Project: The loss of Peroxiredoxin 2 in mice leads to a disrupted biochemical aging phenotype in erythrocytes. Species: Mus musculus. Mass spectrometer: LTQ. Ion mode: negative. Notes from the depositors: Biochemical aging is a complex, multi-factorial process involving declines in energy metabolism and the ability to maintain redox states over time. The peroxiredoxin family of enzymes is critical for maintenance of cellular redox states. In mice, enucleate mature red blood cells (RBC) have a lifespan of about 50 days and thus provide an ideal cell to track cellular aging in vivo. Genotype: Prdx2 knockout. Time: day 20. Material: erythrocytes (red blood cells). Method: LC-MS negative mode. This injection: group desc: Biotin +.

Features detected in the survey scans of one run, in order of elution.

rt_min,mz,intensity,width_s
4.61,516.4,9.6e2,6
4.62,262.2,3.9e3,2
4.62,343.2,1.9e3,2
4.62,455.7,1.5e3,4
4.62,476.5,1.3e3,11
4.62,637.4,1.3e3,4
4.62,429.0,1.3e3,11
4.62,616.1,1.2e3,2
4.62,304.0,1.1e3,3
4.62,499.2,1.1e3,3
4.62,555.9,1.1e3,2
4.62,448.5,1.0e3,7
4.62,535.3,9.3e2,8
4.63,436.5,1.5e3,6
4.63,259.1,1.5e3,13
4.63,392.1,1.5e3,4
4.63,336.5,1.0e3,5
4.64,329.4,2.6e3,7
4.64,460.3,2.4e3,2
4.64,405.4,1.6e3,7
4.64,407.4,1.4e3,4
4.64,436.9,1.3e3,7
4.64,450.6,9.5e2,2
4.64,242.4,3.7e3,2
4.64,287.1,1.9e3,6
4.64,327.4,1.8e3,3
4.64,370.1,1.5e3,5
4.64,353.4,1.4e3,5
4.64,472.6,1.1e3,5
4.64,622.3,1.1e3,5
4.64,636.3,1.0e3,10
4.64,603.4,1.0e3,5
4.64,514.5,1.0e3,5
4.64,403.1,9.8e2,6
4.64,409.7,9.3e2,5
4.65,328.8,5.6e3,3
4.65,330.5,3.2e3,15
4.65,589.0,1.8e3,3
4.65,586.0,1.5e3,5
4.65,386.3,1.4e3,2
